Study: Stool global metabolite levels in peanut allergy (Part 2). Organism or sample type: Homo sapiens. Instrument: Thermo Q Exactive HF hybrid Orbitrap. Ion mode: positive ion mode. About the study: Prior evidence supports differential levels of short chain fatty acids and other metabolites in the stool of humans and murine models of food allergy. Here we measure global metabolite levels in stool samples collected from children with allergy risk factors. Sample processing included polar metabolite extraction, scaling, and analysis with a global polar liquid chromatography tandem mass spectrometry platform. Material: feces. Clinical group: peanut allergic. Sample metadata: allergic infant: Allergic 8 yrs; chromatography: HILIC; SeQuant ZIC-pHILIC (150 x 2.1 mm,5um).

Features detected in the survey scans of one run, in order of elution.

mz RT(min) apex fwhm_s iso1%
83.061 0.15 2.3e6 9 2
100.076 0.21 1.2e6 22 2
114.092 0.37 2.0e6 150 -
144.982 1.48 1.5e6 153 -
135.102 1.95 1.1e6 149 3
128.954 2.05 2.5e6 145 -
212.095 2.58 4.6e6 145 4
371.316 2.80 1.8e7 15 22
388.342 2.83 1.8e7 14 21
316.285 2.86 5.2e6 14 9
299.258 2.86 2.8e6 14 10
318.301 2.86 2.5e6 14 9
338.342 2.86 1.8e6 12 13
283.264 2.86 1.2e6 14 11
305.248 2.88 1.1e7 14 13
326.306 2.88 5.1e6 14 8
174.128 2.88 3.3e6 16 8
284.295 2.88 1.9e6 12 10
328.321 2.88 1.8e6 12 13
314.269 2.88 8.6e5 12 14
295.227 2.91 1.5e6 14 9
259.191 2.91 1.1e6 12 11
288.254 2.91 9.4e5 14 8
324.290 2.94 1.2e7 14 10
303.232 2.94 6.1e6 16 9
517.245 2.94 2.8e6 12 18
279.232 2.94 2.5e6 16 8
393.286 2.94 7.9e5 18 17
297.243 2.97 4.9e6 14 9
300.290 2.97 4.7e6 14 9
387.181 2.97 1.6e6 13 17
330.264 2.97 1.3e6 14 14
321.243 2.97 1.2e6 13 14
404.207 3.00 1.1e7 13 10
332.280 3.00 4.8e6 11 8
315.254 3.00 3.9e6 11 8
301.217 3.00 3.6e6 11 9
319.227 3.00 3.6e6 13 11
334.296 3.00 8.8e5 13 14
317.269 3.04 2.3e6 13 8
232.170 3.04 2.3e6 11 6
313.238 3.04 9.9e5 15 13
288.106 3.04 8.7e5 13 15
230.176 3.06 9.2e5 13 -
300.160 3.10 9.5e6 17 10
199.181 3.15 1.6e6 13 8
203.122 3.15 1.1e6 11 -
225.196 3.18 4.9e6 12 6
187.127 3.18 1.9e6 11 -
229.137 3.18 1.4e6 11 7
408.311 3.21 3.0e7 14 19
216.160 3.21 4.3e6 13 5
420.228 3.21 2.1e6 13 18
319.166 3.21 1.8e6 12 11
337.238 3.21 9.4e5 9 15
194.118 3.21 9.4e5 11 -
391.284 3.25 2.1e7 13 17
348.275 3.25 2.5e6 13 11
589.302 3.25 1.1e6 18 29
213.160 3.27 2.6e7 11 7
389.163 3.27 1.8e6 13 15
171.149 3.30 1.9e7 11 6
210.113 3.30 2.8e6 11 8
800.604 3.30 1.7e6 11 46
422.312 3.30 8.8e5 15 23
374.289 3.30 8.1e5 13 -
303.170 3.34 4.2e6 13 11
410.326 3.37 5.9e7 15 20
397.212 3.37 3.3e7 13 14
785.593 3.37 1.5e7 12 47
272.128 3.37 3.6e6 12 9
802.619 3.37 2.3e6 12 52
468.367 3.37 1.4e6 15 30
357.279 3.40 3.4e7 15 17
221.074 3.40 2.5e6 13 11
375.290 3.40 1.9e6 13 24
468.370 3.40 1.2e6 15 35
215.176 3.40 9.8e5 12 13
345.097 3.40 8.9e5 15 21
596.348 3.40 8.5e5 15 -
307.202 3.40 7.8e5 10 10
593.333 3.43 9.7e7 12 33
234.134 3.43 1.2e7 10 5
179.064 3.43 1.3e6 12 -
388.255 3.43 9.3e5 12 31
591.318 3.47 9.9e7 12 33
305.186 3.47 3.9e7 10 11
180.102 3.47 8.7e6 10 6
392.316 3.47 5.3e6 10 15
490.284 3.47 2.6e6 10 23
201.160 3.47 2.5e6 10 7
245.186 3.47 1.8e6 10 11
882.575 3.47 1.3e6 10 53
157.134 3.47 8.3e5 10 -
424.306 3.50 1.8e7 10 12
275.139 3.50 1.7e7 10 7
300.202 3.50 2.8e6 10 -
344.229 3.50 1.6e6 12 -
407.281 3.50 9.1e5 12 21
373.274 3.53 3.5e6 21 17
832.591 3.53 9.4e5 8 68
426.321 3.56 5.4e7 11 23
319.165 3.56 3.1e6 10 14
834.608 3.56 2.2e6 8 48
355.263 3.56 2.0e6 11 18
256.176 3.56 1.0e6 11 -
337.176 3.56 7.7e5 12 27
187.144 3.59 6.1e6 18 4
373.274 3.59 4.2e6 13 14
231.171 3.59 3.4e6 13 5
355.263 3.59 1.9e6 11 19
202.144 3.59 1.4e6 11 6
411.331 3.59 8.3e5 9 -
468.309 3.59 8.0e5 6 28
184.061 3.63 1.5e6 14 5
229.155 3.68 1.5e6 32 -
215.139 3.68 9.9e5 26 -
146.060 3.72 1.4e6 13 6
117.103 3.72 1.2e6 13 -
134.060 3.74 3.3e6 13 4
188.128 3.74 2.8e6 31 6
174.113 3.76 2.8e6 29 5
195.123 3.76 1.2e6 16 5
143.118 3.79 1.3e6 14 4
114.092 3.81 9.0e6 18 3
145.097 3.81 2.2e6 17 4
323.160 3.81 9.2e5 46 14
235.108 3.87 2.5e6 17 -
212.095 3.90 4.8e6 86 5
173.129 3.92 2.5e7 27 7
271.081 3.94 4.9e6 16 6
288.108 3.94 3.6e6 15 5
220.118 3.94 2.0e6 16 -
167.994 3.94 8.2e5 12 -
219.086 3.96 5.8e6 18 -
104.071 4.05 1.2e6 23 -
111.045 4.05 8.3e5 17 -
100.094 4.08 1.2e6 6 7
100.076 4.14 2.1e8 20 7
199.144 4.16 5.7e6 13 5
181.072 4.23 4.4e6 19 3
100.059 4.23 8.8e5 13 -
168.113 4.29 2.7e6 29 -
164.093 4.35 1.8e6 20 4
96.045 4.35 1.5e6 14 -
118.087 4.40 1.2e6 23 -
217.155 4.48 9.6e5 28 -
131.082 4.50 1.3e7 19 3
169.097 4.50 9.2e6 25 4
140.035 4.50 7.8e5 25 -
88.076 4.53 1.3e6 19 -
127.087 4.55 1.3e6 18 -
89.072 4.57 6.8e6 19 1
192.069 4.61 2.5e6 35 -
144.982 4.65 5.3e6 16 1
155.082 4.71 5.6e6 19 4
151.062 4.78 3.2e6 21 3
176.092 4.78 8.6e5 23 -
213.124 4.82 1.6e6 38 -
140.071 4.82 1.1e6 18 -
155.101 4.84 9.7e5 17 -
160.097 4.88 1.0e7 25 4
151.097 4.88 9.5e5 18 -
154.098 4.90 1.8e7 22 -
200.092 4.90 5.7e6 54 -
174.113 4.90 4.0e6 46 -
229.155 4.90 2.5e6 55 -
172.097 4.90 1.3e6 37 -
168.123 4.95 1.7e6 19 4
127.050 4.97 8.5e6 17 2
168.066 4.97 1.6e6 17 -
69.046 4.99 3.3e6 15 3
203.139 5.01 4.3e6 36 -
225.124 5.01 7.7e5 36 -
153.066 5.04 6.4e6 20 4
104.071 5.06 9.3e5 27 -
226.119 5.08 2.6e6 43 -
233.150 5.08 1.0e6 43 -
206.103 5.12 9.4e5 18 -
204.123 5.20 2.1e6 38 -
188.092 5.20 1.7e6 27 5
102.092 5.20 1.3e6 26 -
150.059 5.22 2.0e6 17 -
202.180 5.22 8.8e5 28 7
199.108 5.25 2.9e6 27 -
190.050 5.29 1.2e6 23 -
151.062 5.33 9.4e6 18 3
230.102 5.35 5.4e6 22 4
186.076 5.35 4.5e6 31 4
206.085 5.35 8.1e5 30 -
126.055 5.40 1.2e6 32 -
121.051 5.46 4.7e6 18 2
229.155 5.46 1.1e6 33 -
124.014 5.46 9.5e5 5 -
298.128 5.46 9.4e5 35 17
124.064 5.46 8.2e5 5 -
242.113 5.48 8.0e5 18 -
124.040 5.52 1.8e8 25 7
148.097 5.56 2.2e6 20 4
158.081 5.59 5.9e6 30 4
168.066 5.59 4.3e6 18 4
240.087 5.59 2.9e6 21 -
124.014 5.59 8.6e5 11 8
192.069 5.61 1.3e6 33 7
298.129 5.61 9.1e5 37 13
113.071 5.63 1.4e7 18 3
186.124 5.63 5.3e6 20 -
192.066 5.63 4.4e6 20 -
185.092 5.63 1.3e6 28 7
133.097 5.63 1.3e6 16 -
242.114 5.63 8.2e5 19 -
104.071 5.66 1.3e6 19 -
212.095 5.73 5.4e6 57 -
128.082 5.73 5.1e6 18 2
276.108 5.73 1.1e6 19 -
190.144 5.73 8.8e5 25 9
169.061 5.75 2.3e6 17 -
176.092 5.75 8.1e5 26 -
170.081 5.80 7.4e6 29 4
88.076 5.80 2.4e6 19 3
113.035 5.82 7.8e6 16 2
114.055 5.82 1.1e6 20 -
128.071 5.87 1.0e6 93 -
155.082 5.89 7.5e6 29 -
116.071 5.95 4.9e7 19 4
160.097 5.95 1.5e7 33 -
178.108 5.95 5.3e6 37 4
178.053 5.95 4.3e6 23 3
300.156 5.95 1.0e6 20 -
264.144 5.98 1.6e7 37 4
236.113 5.98 1.0e7 19 4
189.124 5.98 5.6e6 37 -
134.081 5.98 5.0e6 17 3
167.057 5.98 1.6e6 13 -
162.059 6.00 7.8e5 35 -
154.050 6.02 3.7e6 21 5
228.087 6.02 1.6e6 17 8
188.092 6.04 5.9e6 30 4
212.103 6.09 7.7e6 31 4
200.092 6.13 1.2e7 22 -
100.076 6.15 6.9e6 27 -
187.083 6.20 4.1e7 18 4
160.133 6.20 1.3e7 21 4
186.076 6.20 9.5e6 25 -
204.087 6.20 7.0e6 26 4
209.065 6.20 4.9e6 16 2
190.108 6.20 4.7e6 47 -
172.097 6.20 3.5e6 32 5
144.077 6.20 3.1e6 15 -
115.051 6.20 1.8e6 15 -
300.155 6.20 1.2e6 28 12
144.066 6.25 1.4e6 10 6
151.062 6.27 3.4e6 15 -
220.119 6.30 8.7e7 27 8
212.095 6.30 6.0e6 50 4
229.118 6.30 2.9e6 21 5
196.097 6.30 7.7e5 29 -
174.076 6.32 2.7e7 20 5
242.100 6.32 2.6e6 19 -
156.066 6.32 1.5e6 20 -
204.123 6.40 2.0e6 20 -
231.113 6.42 7.0e6 25 -
171.149 6.42 1.4e6 23 9
214.107 6.42 8.5e5 19 11
230.048 6.45 3.9e6 13 4
219.134 6.45 1.4e6 46 -
136.062 6.47 1.4e7 19 2
164.092 6.47 1.9e6 17 4
137.046 6.49 1.2e7 14 2
176.128 6.49 1.1e7 27 4
181.107 6.49 2.4e6 17 -
282.101 6.49 7.8e5 22 16
203.089 6.54 9.7e5 17 -
231.084 6.56 7.9e6 18 2
208.118 6.56 6.4e6 20 3
213.087 6.56 5.2e6 15 6
226.129 6.56 4.7e6 17 3
148.097 6.56 4.5e6 17 3
99.045 6.56 3.5e6 17 -
206.103 6.56 1.4e6 36 7
230.150 6.56 7.8e5 19 -
81.034 6.58 1.1e6 18 -
234.134 6.60 1.1e6 22 -
265.128 6.60 9.0e5 20 -
282.100 6.60 8.2e5 22 13
74.061 6.63 1.2e6 10 -
168.066 6.63 8.3e5 32 -
171.077 6.65 2.1e8 20 8
166.073 6.65 2.5e7 17 4
86.061 6.65 2.4e6 17 -
240.087 6.65 2.4e6 10 7
132.066 6.65 1.6e6 15 -
174.113 6.65 1.1e6 13 -
189.087 6.65 1.0e6 16 -
172.074 6.65 7.9e5 20 -
215.103 6.67 3.8e6 17 -
197.092 6.67 1.5e6 18 -
206.085 6.67 1.1e6 10 -
154.087 6.67 1.0e6 19 -
265.130 6.67 8.8e5 19 13
180.123 6.70 6.6e6 9 3
176.092 6.73 2.4e6 33 6
194.085 6.73 2.3e6 10 -
202.108 6.73 1.6e6 19 -
182.081 6.73 1.0e6 34 -
114.067 6.73 1.0e6 13 -
146.081 6.75 1.5e7 22 3
158.081 6.75 1.4e6 19 -
231.113 6.78 9.5e5 8 -
143.082 6.80 5.9e6 14 4
203.103 6.83 2.3e6 25 6
236.113 6.83 1.2e6 25 14
146.118 6.85 6.3e6 16 5
132.066 6.85 2.6e6 19 -
162.076 6.85 1.9e6 24 -
236.113 6.85 1.9e6 7 9
114.055 6.85 1.6e6 24 -
204.087 6.85 9.6e5 27 -
141.035 6.88 3.3e6 10 -
134.082 6.90 1.3e6 6 -
143.072 6.93 9.2e5 21 -
294.156 6.93 8.5e5 31 -
144.102 6.95 5.2e6 20 5
141.097 6.95 3.3e6 16 9
141.037 6.95 2.8e6 12 11
166.126 6.95 1.0e6 22 -
141.066 7.00 8.0e8 21 7
138.055 7.00 4.7e6 18 -
142.063 7.00 4.5e6 20 6
115.087 7.00 2.9e6 12 -
253.128 7.00 1.2e6 24 8
232.119 7.00 8.1e5 26 -
141.096 7.03 3.9e6 20 -
174.113 7.03 2.6e6 17 9
103.055 7.03 1.3e6 12 -
253.130 7.03 9.5e5 22 9
217.118 7.03 8.7e5 27 -
332.171 7.03 8.6e5 15 -
294.153 7.03 8.5e5 31 18
285.143 7.03 8.2e5 18 27
200.103 7.03 8.1e5 21 -
166.086 7.05 3.1e8 19 12
120.081 7.05 4.0e7 18 4
176.114 7.05 1.4e7 16 -
235.181 7.05 3.4e6 12 -
332.169 7.05 1.0e6 15 17
232.117 7.05 8.3e5 38 -
129.105 7.05 7.8e5 15 -
164.074 7.08 4.3e6 16 -
134.081 7.08 1.9e6 31 -
286.141 7.08 1.0e6 44 -
188.128 7.08 9.0e5 23 7
302.124 7.10 7.0e6 13 7
141.036 7.10 1.7e6 17 -
166.125 7.10 1.3e6 11 14
137.075 7.10 7.9e5 10 -
302.125 7.13 6.4e6 13 8
250.128 7.15 1.1e7 22 4
184.118 7.15 6.2e6 18 -
144.066 7.15 3.6e6 32 6
99.045 7.15 8.6e5 16 -
295.068 7.15 8.0e5 12 -
159.028 7.17 6.8e6 19 -
141.096 7.17 1.3e6 5 -
286.138 7.17 1.1e6 41 16
137.046 7.20 1.6e8 19 5
200.092 7.20 1.4e6 25 10
154.073 7.20 1.1e6 15 -
117.055 7.20 1.1e6 30 -
151.043 7.20 9.4e5 18 -
174.076 7.22 1.9e7 18 3
189.074 7.22 2.4e6 21 -
138.043 7.22 1.6e6 16 -
255.135 7.30 1.6e6 20 -
183.077 7.30 8.7e5 17 -
167.037 7.32 8.6e6 16 2
199.072 7.32 1.1e6 13 -
104.071 7.32 9.5e5 17 -
172.097 7.34 8.5e5 19 -
212.095 7.39 7.7e6 23 -
268.141 7.39 8.4e5 14 11
158.081 7.41 4.1e6 18 -
176.092 7.41 2.7e6 18 3
119.017 7.41 1.1e6 12 -
255.133 7.41 9.8e5 30 -
268.139 7.41 8.6e5 10 10
137.027 7.48 1.9e7 17 2
186.077 7.48 5.9e6 19 3
132.129 7.51 2.4e6 6 -
140.071 7.55 5.3e6 17 -
132.130 7.55 3.6e6 9 -
132.074 7.55 3.2e6 12 -
206.103 7.55 2.7e6 16 7
144.102 7.58 8.0e7 23 5
200.103 7.58 9.4e6 11 3
235.180 7.58 3.0e6 50 -
168.066 7.58 2.4e6 10 7
133.099 7.58 1.6e6 17 -
186.087 7.60 6.3e7 14 3
139.119 7.60 1.3e7 16 -
